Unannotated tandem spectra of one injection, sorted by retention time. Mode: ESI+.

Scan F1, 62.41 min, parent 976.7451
DOMINANT, above 20% of base peak at m/z 958.747.
INTERMEDIATE, 5-20% at m/z 632.686 633.774 634.711 652.607.
MINOR, below 5% at m/z 546.552 794.665 814.834 853.579 916.673 917.661 959.569 976.757.

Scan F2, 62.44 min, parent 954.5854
DOMINANT, above 20% of base peak at m/z 264.220 600.872 612.686 614.644 630.652 770.632 796.750 816.317 893.833 894.730 896.394 909.037 935.184 936.258 937.215.
INTERMEDIATE, 5-20% at m/z 344.336 483.189 490.693 491.812 632.681 647.814 660.784 666.470 683.710 699.061 702.414 706.538 716.590 729.739 835.121 911.789 917.983 927.705 932.585 945.567 949.759.

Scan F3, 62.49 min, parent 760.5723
DOMINANT, above 20% of base peak at m/z 184.015.
INTERMEDIATE, 5-20% at m/z 184.959.
MINOR, below 5% at m/z 295.331 478.482 496.436 509.483 533.784 551.633 579.452 636.792 658.371 663.694 724.795.

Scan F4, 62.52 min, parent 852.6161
DOMINANT, above 20% of base peak at m/z 184.001 711.633 793.674.
INTERMEDIATE, 5-20% at m/z 185.072 186.051 709.752.
MINOR, below 5% at m/z 208.053 262.018 492.002 564.662 570.273 596.545 605.768 631.521 633.549 641.946 712.697 754.642 766.398 770.673 810.949 824.963 834.859.

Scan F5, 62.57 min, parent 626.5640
DOMINANT, above 20% of base peak at m/z 264.202 369.187 479.862 590.719 608.579 609.706.
INTERMEDIATE, 5-20% at m/z 173.115 221.032 228.205 313.283 329.687 340.247 344.360 345.268 360.161 370.306 374.269 375.284 378.462 395.236 405.467 445.158 475.434 482.283 514.517 535.167 545.331 552.608 565.630 566.503 568.530 580.264 582.165 587.266 601.904 611.595.

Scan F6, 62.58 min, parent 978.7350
DOMINANT, above 20% of base peak at m/z 796.676 855.588 959.891 960.864.
INTERMEDIATE, 5-20% at m/z 374.338 593.508 611.185 634.094 634.755 635.701 671.253 714.594 725.599 770.788 844.347 876.656 902.070 902.884 905.029 918.620 919.575 920.723 958.974 961.925.
MINOR, below 5% at m/z 234.271 328.018 550.168 598.477 633.048 794.532 797.391 831.401 891.775 901.085 926.115 943.507.

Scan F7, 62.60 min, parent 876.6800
DOMINANT, above 20% of base peak at m/z 184.085 492.507 518.376 591.620 637.547 639.505 640.504 726.538 817.478.
INTERMEDIATE, 5-20% at m/z 266.808 366.155 369.357 478.147 511.402 522.651 564.575 633.785 693.461 735.830 755.135 765.685 773.603 779.331 791.384 813.599 818.676 826.795 858.251.
MINOR, below 5% at m/z 165.014 196.016 211.942 316.223 720.208.

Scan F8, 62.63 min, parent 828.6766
DOMINANT, above 20% of base peak at m/z 184.041 687.744 785.707.
INTERMEDIATE, 5-20% at m/z 185.015 686.886.
MINOR, below 5% at m/z 186.123 507.280 576.479 603.703 633.739 643.688 645.593 684.431 685.608 701.030 769.751 771.552 784.275 786.672 796.796 799.759 810.701 819.218 823.669.

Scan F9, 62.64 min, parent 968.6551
DOMINANT, above 20% of base peak at m/z 492.334 504.460 532.619 617.901 629.572 644.513 652.671 682.875 685.625 689.731 723.653 748.708 833.502 908.164 908.891 912.558 924.242 949.888 950.919 951.745.
INTERMEDIATE, 5-20% at m/z 312.370 483.419 546.641 566.894 587.386 615.653 641.730 660.755 684.390 694.554 702.406 805.918 855.328 883.445 894.251 930.008.

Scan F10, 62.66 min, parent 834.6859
DOMINANT, above 20% of base peak at m/z 184.071 747.483.
INTERMEDIATE, 5-20% at m/z 146.980 185.074 207.995 417.332 651.458 775.558.
MINOR, below 5% at m/z 93.058 93.069 95.085 97.100 124.998 168.044 180.168 186.075 277.238 337.822 388.288 445.361 463.213 493.370 617.108 629.597 649.499 650.835 651.582 698.583 831.073.

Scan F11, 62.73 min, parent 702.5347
DOMINANT, above 20% of base peak at m/z 364.268 684.629.
INTERMEDIATE, 5-20% at m/z 339.396 392.259 683.807 685.637.
MINOR, below 5% at m/z 161.083 184.032 193.103 313.338 327.344 390.388 429.183 503.392 540.575 561.855 602.535 606.390 618.283 641.815 644.457 645.783 646.512 659.494.

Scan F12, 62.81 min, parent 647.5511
DOMINANT, above 20% of base peak at m/z 341.329 629.640.
INTERMEDIATE, 5-20% at m/z 289.268 345.280 363.379 617.636.
MINOR, below 5% at m/z 261.292 264.324 265.267 271.281 307.325 327.365 382.434 555.608 573.634 587.408 591.462 616.728 628.611 630.272.

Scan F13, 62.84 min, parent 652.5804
DOMINANT, above 20% of base peak at m/z 297.316 634.764.
INTERMEDIATE, 5-20% at m/z 342.323 356.413 616.714 634.107 635.663.
MINOR, below 5% at m/z 141.183 156.072 325.295 327.244 410.398 440.529 465.222 510.553 543.597 562.304 620.508 622.649 639.257 643.497.

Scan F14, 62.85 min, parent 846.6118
DOMINANT, above 20% of base peak at m/z 184.071 787.551.
INTERMEDIATE, 5-20% at m/z 146.980 164.006 185.075 186.075 641.578 663.561 705.571.
MINOR, below 5% at m/z 95.085 104.106 120.965 124.998 387.285 397.363 683.590 803.548.

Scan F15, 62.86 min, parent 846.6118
DOMINANT, above 20% of base peak at m/z 787.700.
INTERMEDIATE, 5-20% at m/z 663.688 705.669 788.765 789.743 790.524 803.810 824.962.
MINOR, below 5% at m/z 398.076 459.321 460.350 468.082 474.373 493.028 499.412 560.429 562.546 571.824 576.801 591.548 593.463 595.402 604.587 661.592 691.536 706.570 723.717 734.533 828.653.

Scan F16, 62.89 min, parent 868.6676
DOMINANT, above 20% of base peak at m/z 184.102 464.401 586.173 648.743 781.880 809.709 810.855 825.632 860.032.
INTERMEDIATE, 5-20% at m/z 306.039 353.867 471.506 488.334 522.448 528.321 530.599 540.234 563.928 589.998 600.416 604.543 605.833 628.418 661.600 684.165 685.761 726.558 750.853 756.185 770.934 832.914 834.969 850.797 852.281.
MINOR, below 5% at m/z 328.958 828.859.

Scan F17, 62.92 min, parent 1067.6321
DOMINANT, above 20% of base peak at m/z 787.322 843.384 899.445 955.508 1011.568.
INTERMEDIATE, 5-20% at m/z 390.029.
MINOR, below 5% at m/z 273.896 327.993 774.613.

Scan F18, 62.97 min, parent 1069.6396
DOMINANT, above 20% of base peak at m/z 844.392 845.392 900.448 901.453 956.509 957.514.
INTERMEDIATE, 5-20% at m/z 111.971 180.911 207.255 263.964 341.095 428.425 548.843 648.613 788.323 789.329 1013.572.
MINOR, below 5% at m/z 110.879 221.937 256.169 899.035.

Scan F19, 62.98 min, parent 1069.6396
DOMINANT, above 20% of base peak at m/z 1013.668.
INTERMEDIATE, 5-20% at m/z 957.623 1012.761.
MINOR, below 5% at m/z 901.510 956.661 958.441 1014.551.

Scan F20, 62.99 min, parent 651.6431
DOMINANT, above 20% of base peak at m/z 593.716 633.653.
INTERMEDIATE, 5-20% at m/z 264.236 265.256 621.615.
MINOR, below 5% at m/z 209.186 249.188 266.303 284.338 307.301 331.130 341.403 374.286 385.383 386.388 387.417 428.479 437.141 452.383 563.451 587.397 591.498 615.772 619.741 631.742 632.897 634.730 635.641 642.817.

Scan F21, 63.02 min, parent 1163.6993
DOMINANT, above 20% of base peak at m/z 397.020 479.321 504.283 547.361 556.133 634.640 641.470 660.642 661.802 677.715 700.491 737.519 739.816 745.829 798.801 862.885 879.732 907.398 1000.816 1001.752 1033.908 1047.744 1066.406 1088.022 1089.672 1103.593 1127.932 1140.978 1145.899.
INTERMEDIATE, 5-20% at m/z 514.148 567.201 713.402 881.739 994.223 1015.996 1106.980.

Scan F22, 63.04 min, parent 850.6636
DOMINANT, above 20% of base peak at m/z 184.071 850.664.
MINOR, below 5% at m/z 124.999.

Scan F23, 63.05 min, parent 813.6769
DOMINANT, above 20% of base peak at m/z 632.689 633.781 634.780 650.773 651.720 652.781.
INTERMEDIATE, 5-20% at m/z 184.065 614.821 620.839 621.638 631.642 635.545 636.735 716.627 727.521.
MINOR, below 5% at m/z 264.318 266.261 331.034 385.435 386.397 446.107 452.360 489.295 504.276 517.126 519.519 532.417 545.247 622.756 649.944 692.275 701.586 755.578 756.679 784.445 796.704.

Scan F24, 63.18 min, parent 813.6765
DOMINANT, above 20% of base peak at m/z 183.996 795.724.
INTERMEDIATE, 5-20% at m/z 633.602 754.706.
MINOR, below 5% at m/z 184.915 207.960 606.588 628.569 631.709 632.481 649.808 650.805 651.789 715.614 726.665 736.722 753.840 804.161.

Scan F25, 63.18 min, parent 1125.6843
DOMINANT, above 20% of base peak at m/z 231.213 358.761 389.357 407.097 659.658 713.946 733.535 778.873 1002.657 1067.744 1107.930.
INTERMEDIATE, 5-20% at m/z 522.572 547.404 569.152 625.321 858.658 1092.752.

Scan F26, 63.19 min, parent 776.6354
DOMINANT, above 20% of base peak at m/z 184.000 185.012.
INTERMEDIATE, 5-20% at m/z 185.988.
MINOR, below 5% at m/z 392.318 591.595 635.481 652.709 733.657.

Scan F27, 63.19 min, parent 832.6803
DOMINANT, above 20% of base peak at m/z 184.112 448.410 470.488 544.256 579.179 580.075 648.437 708.659 745.398 773.651 789.362 814.656 815.754 820.477.
INTERMEDIATE, 5-20% at m/z 324.133 354.271 358.412 493.079 497.590 500.382 504.428 515.297 536.341 576.662 748.262 769.009 774.684 799.642.
MINOR, below 5% at m/z 378.689.

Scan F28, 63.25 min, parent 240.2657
DOMINANT, above 20% of base peak at m/z 57.075 97.112 111.080 125.080 139.090 181.220 198.102 222.130 223.174.
INTERMEDIATE, 5-20% at m/z 55.085 98.937 123.030 132.984 156.130 165.050 180.127 183.196 197.203 204.872.

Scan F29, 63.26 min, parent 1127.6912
DOMINANT, above 20% of base peak at m/z 286.998 477.527 498.393 499.448 549.182 694.169 695.161 775.080 793.021 796.702 825.639 894.561 899.688 910.698 917.974 962.625 1013.835 1037.947 1054.202 1066.114 1069.930 1083.379 1084.113 1110.095 1118.144.
INTERMEDIATE, 5-20% at m/z 390.249 495.015 507.415 531.229 705.471 716.500 793.700 831.635 843.627 849.853 1067.821.

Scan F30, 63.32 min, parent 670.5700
DOMINANT, above 20% of base peak at m/z 670.574.
INTERMEDIATE, 5-20% at m/z 385.309 652.618.
MINOR, below 5% at m/z 283.239 284.318 311.283 312.232 313.388 329.209 330.186 341.184 386.342 414.291 482.352 523.620 526.608 570.526 606.884 610.022 614.650 634.844 638.831 641.620 653.750.

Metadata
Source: Homo sapiens
Mass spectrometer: LTQ Orbitrap Velos
This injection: method: lipidomics LC-MS/MS, positive mode, C18 column, LTQ Orbitrap Velos; time: 12 h; treatment: pandemic H1N1 influenza virus (Cal04); material: cultured lung cells, lipid extract; extract: MPLEx chloroform/methanol, organic phase (lipids); strain: Calu-3
Data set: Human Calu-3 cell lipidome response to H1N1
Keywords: omics, lipidomics, H7N9
